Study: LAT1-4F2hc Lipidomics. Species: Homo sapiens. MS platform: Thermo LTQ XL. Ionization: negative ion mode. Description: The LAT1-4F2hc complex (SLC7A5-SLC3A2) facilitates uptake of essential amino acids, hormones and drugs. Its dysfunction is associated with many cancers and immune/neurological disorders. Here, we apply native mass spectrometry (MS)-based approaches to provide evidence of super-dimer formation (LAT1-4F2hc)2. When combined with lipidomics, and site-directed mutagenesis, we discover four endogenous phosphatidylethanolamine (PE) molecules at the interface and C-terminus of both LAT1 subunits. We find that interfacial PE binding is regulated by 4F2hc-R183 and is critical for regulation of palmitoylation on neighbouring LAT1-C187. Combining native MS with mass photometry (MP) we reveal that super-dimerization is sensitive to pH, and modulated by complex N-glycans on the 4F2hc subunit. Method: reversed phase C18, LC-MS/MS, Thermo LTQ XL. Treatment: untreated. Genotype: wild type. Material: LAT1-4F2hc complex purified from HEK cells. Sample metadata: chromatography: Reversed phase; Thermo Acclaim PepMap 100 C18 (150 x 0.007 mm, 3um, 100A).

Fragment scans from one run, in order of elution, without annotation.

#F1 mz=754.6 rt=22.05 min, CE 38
253.3   6, 281.3   31, 305.3   4, 307.3   92, 309.3   48, 335.4   100, 436.3   16, 462.3   9, 464.4   20, 490.4   8

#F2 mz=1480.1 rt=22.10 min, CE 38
464.3   9, 728.5   100

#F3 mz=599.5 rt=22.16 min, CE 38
463.4   21, 471.5   24, 530.7   26, 553.6   22, 555.5   67, 556.8   32, 563.6   62, 581.4   33, 582.4   15, 583.5   100

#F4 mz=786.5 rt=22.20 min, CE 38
281.3   32, 309.3   8, 464.4   6, 699.4   5, 728.5   100

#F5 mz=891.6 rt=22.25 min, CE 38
283.3   75, 297.1   17, 309.4   33, 419.3   52, 581.3   88, 599.4   19, 607.4   19, 754.5   16, 822.4   100, 823.4   43

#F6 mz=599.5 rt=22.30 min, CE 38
462.9   44, 463.6   68, 530.6   100, 531.4   48, 554.7   15, 555.6   66, 563.6   54, 579.1   16, 581.4   53, 583.5   38

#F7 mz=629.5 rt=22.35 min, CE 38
375.1   18, 482.3   27, 492.7   59, 560.6   100, 571.3   18, 584.8   22, 585.6   34, 609.1   17, 611.6   53, 613.5   20

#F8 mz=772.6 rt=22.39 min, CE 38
253.3   15, 281.3   100, 283.3   9, 309.3   32, 311.3   44, 339.4   12, 403.4   6, 508.4   14, 536.5   3, 685.6   17

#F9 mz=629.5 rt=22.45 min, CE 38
492.1   17, 492.8   56, 560.6   100, 561.7   14, 582.7   14, 585.7   17, 592.9   17, 593.6   12, 611.5   44, 612.6   17

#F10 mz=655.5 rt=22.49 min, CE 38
267.3   5, 309.4   22, 310.4   4, 339.4   6, 355.3   100, 356.4   15, 398.4   15, 410.4   21, 586.5   4, 636.6   8

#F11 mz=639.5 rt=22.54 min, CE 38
502.6   11, 531.0   11, 570.6   27, 571.5   4, 592.6   100, 593.5   87, 595.6   3, 603.5   4

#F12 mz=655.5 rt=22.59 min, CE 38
267.2   6, 309.4   25, 310.5   5, 354.5   13, 355.4   100, 356.5   18, 398.4   20, 410.4   23, 618.6   5, 636.6   7

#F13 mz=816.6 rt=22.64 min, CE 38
311.4   6, 417.2   3, 447.3   15, 465.3   5, 475.3   3, 729.5   100

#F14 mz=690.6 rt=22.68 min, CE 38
644.6   9, 654.6   100

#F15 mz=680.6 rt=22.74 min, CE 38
562.7   67, 564.5   63, 612.8   17, 631.6   62, 634.4   17, 644.0   24, 644.7   100, 650.7   18, 661.3   18, 662.6   26

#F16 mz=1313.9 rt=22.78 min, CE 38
661.4   14, 679.5   15, 823.5   30, 841.5   16, 971.6   9, 989.7   16, 1117.6   24, 1133.6   100, 1151.7   67, 1297.8   50

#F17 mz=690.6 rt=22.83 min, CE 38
644.6   29, 654.6   100

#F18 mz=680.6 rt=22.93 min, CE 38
544.6   31, 562.6   81, 564.7   63, 612.0   36, 612.7   28, 631.7   45, 634.8   27, 635.8   33, 644.6   100, 650.7   31

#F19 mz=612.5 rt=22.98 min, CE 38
476.0   15, 476.7   19, 544.4   100, 554.3   8, 566.7   10, 568.9   11, 576.6   14, 595.5   12, 596.5   13, 597.6   9

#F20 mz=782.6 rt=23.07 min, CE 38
253.2   16, 281.3   54, 335.3   100, 337.4   47, 363.4   10, 462.4   7, 464.5   17, 500.5   4, 518.4   16, 546.4   7

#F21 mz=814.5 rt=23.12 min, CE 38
281.3   12, 309.3   13, 337.4   19, 727.5   4, 756.5   100

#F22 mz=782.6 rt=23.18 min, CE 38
253.2   9, 281.3   28, 307.3   5, 335.3   100, 337.3   30, 363.5   5, 462.3   5, 464.4   16, 518.4   7, 546.5   4

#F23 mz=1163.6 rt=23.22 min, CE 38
803.5   5, 821.4   25, 822.5   7, 839.5   19, 840.4   4, 983.5   100, 984.6   26, 1001.6   68, 1002.6   17

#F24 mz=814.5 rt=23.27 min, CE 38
281.3   10, 309.3   15, 337.3   16, 727.6   8, 745.5   3, 746.5   3, 756.5   100, 757.6   4

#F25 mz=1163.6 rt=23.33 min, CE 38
803.4   5, 821.4   29, 822.6   6, 839.5   20, 840.5   6, 983.5   100, 984.5   28, 1001.5   68, 1002.5   18

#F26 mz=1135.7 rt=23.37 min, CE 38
389.2   44, 407.2   76, 417.2   12, 435.3   25, 543.2   17, 643.4   32, 671.4   100, 745.5   17, 779.4   8, 807.4   27

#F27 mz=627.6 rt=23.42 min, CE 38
490.7   100, 491.8   9, 499.2   7, 500.6   16, 558.7   88, 559.6   19, 583.6   15, 585.5   10, 591.4   25, 607.2   8

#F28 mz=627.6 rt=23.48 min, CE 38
422.9   9, 490.7   100, 500.7   17, 558.6   93, 559.8   11, 564.4   8, 567.5   9, 580.8   9, 591.4   19, 607.1   17

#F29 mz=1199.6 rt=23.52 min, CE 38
1163.6   100

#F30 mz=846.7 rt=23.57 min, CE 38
648.6   12, 728.6   3, 758.6   6, 778.7   6, 785.8   8, 786.6   15, 788.5   6, 809.9   9, 810.6   100

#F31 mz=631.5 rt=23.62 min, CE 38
375.2   14, 494.6   40, 504.8   10, 562.0   22, 562.7   100, 587.5   20, 593.4   10, 595.4   19, 613.5   10, 615.7   14

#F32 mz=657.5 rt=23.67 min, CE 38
375.3   23, 520.2   14, 520.8   51, 530.7   18, 588.6   100, 589.6   17, 599.7   9, 613.6   10, 621.6   11, 639.5   10

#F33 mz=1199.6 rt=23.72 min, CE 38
1163.6   100

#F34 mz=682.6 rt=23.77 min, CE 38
337.5   25, 367.4   47, 383.0   47, 383.6   100, 426.5   21, 438.5   29, 564.6   28, 566.6   18, 646.7   75, 664.5   15

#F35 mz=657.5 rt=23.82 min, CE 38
375.4   13, 393.3   6, 520.6   28, 530.5   17, 540.7   7, 588.6   100, 589.7   14, 599.6   7, 612.9   6, 620.8   11

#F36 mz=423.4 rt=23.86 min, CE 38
286.8   58, 296.8   9, 354.7   12, 359.2   3, 403.1   6, 405.5   100, 406.6   11, 423.4   4

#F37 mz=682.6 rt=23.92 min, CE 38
267.4   5, 337.4   26, 365.5   3, 382.4   10, 383.4   100, 426.4   18, 438.4   20, 564.7   4, 646.7   34, 664.7   8

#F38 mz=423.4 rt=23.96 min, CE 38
253.2   3, 286.9   85, 296.9   17, 302.2   4, 354.8   24, 363.2   7, 379.3   8, 395.2   4, 405.5   100, 406.5   13

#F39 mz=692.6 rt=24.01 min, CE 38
646.6   100

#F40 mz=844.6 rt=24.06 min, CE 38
339.3   8, 417.3   4, 475.3   18, 493.4   5, 757.5   100, 785.6   4

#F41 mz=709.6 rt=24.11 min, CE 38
471.4   20, 572.9   25, 640.6   100, 641.6   40, 663.2   31, 663.9   24, 665.5   35, 672.6   25, 673.7   21, 678.8   26

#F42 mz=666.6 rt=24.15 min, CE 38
530.6   4, 598.6   10, 620.6   100

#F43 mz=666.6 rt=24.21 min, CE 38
530.7   5, 598.6   9, 620.6   100

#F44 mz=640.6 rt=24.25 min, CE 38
387.5   18, 504.7   5, 514.7   7, 524.5   4, 571.2   7, 572.6   100, 594.0   4, 594.8   5, 604.5   7, 625.6   18

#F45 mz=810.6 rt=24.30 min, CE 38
281.3   100, 363.4   12, 528.4   7, 546.5   33, 742.6   6

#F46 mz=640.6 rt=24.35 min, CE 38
387.4   25, 504.8   16, 532.1   7, 570.7   7, 572.1   35, 572.8   100, 594.8   11, 604.8   7, 621.4   8, 625.6   28

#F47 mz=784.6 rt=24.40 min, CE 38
281.3   45, 337.3   100, 365.5   6, 464.4   15, 520.4   13

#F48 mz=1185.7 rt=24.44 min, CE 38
417.2   8, 565.2   13, 593.3   51, 745.5   32, 773.6   7, 829.5   100, 830.5   21, 857.5   20, 903.5   10, 921.5   10

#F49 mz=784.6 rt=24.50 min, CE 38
253.2   7, 281.3   60, 337.4   100, 365.5   5, 464.4   15, 502.4   4, 520.4   17

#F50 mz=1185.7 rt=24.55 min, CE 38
417.2   8, 565.3   15, 593.3   55, 745.5   31, 773.6   8, 829.5   100, 830.6   19, 857.5   27, 903.5   11, 921.5   10

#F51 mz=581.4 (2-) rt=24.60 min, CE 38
253.2   34, 281.3   100, 282.3   12, 389.2   10, 417.2   19, 449.4   26, 463.4   8, 881.4   27, 882.5   9, 909.5   7

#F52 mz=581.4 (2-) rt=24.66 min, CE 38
253.2   33, 281.3   100, 282.3   12, 389.2   10, 417.2   17, 449.5   24, 512.6   8, 881.5   26, 882.5   8, 909.3   8

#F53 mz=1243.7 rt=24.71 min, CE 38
1185.7   100

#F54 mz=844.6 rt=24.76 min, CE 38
281.3   8, 337.4   11, 339.4   7, 475.3   15, 503.5   11, 756.9   20, 757.6   100, 784.6   13, 785.6   20, 786.6   28

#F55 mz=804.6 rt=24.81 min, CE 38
281.3   4, 744.5   100

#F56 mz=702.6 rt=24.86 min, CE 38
253.2   23, 281.3   100, 282.3   75, 436.3   16, 437.3   22, 566.7   13, 634.5   10, 664.8   22, 665.9   20, 666.7   56

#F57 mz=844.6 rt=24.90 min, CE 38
337.4   6, 339.5   6, 475.5   11, 503.3   10, 756.8   13, 757.5   100, 776.4   7, 784.8   8, 785.8   14, 786.6   14

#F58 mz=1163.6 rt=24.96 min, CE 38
671.5   4, 803.4   4, 821.4   25, 822.5   5, 839.5   20, 840.5   5, 983.5   100, 984.6   25, 1001.5   62, 1002.6   20

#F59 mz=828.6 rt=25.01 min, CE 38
281.3   100, 367.4   63, 564.4   20, 734.5   8, 760.6   7

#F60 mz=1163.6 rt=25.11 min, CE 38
803.4   5, 821.4   24, 822.5   7, 839.5   17, 840.5   6, 983.5   100, 984.5   29, 1001.5   65, 1002.6   18
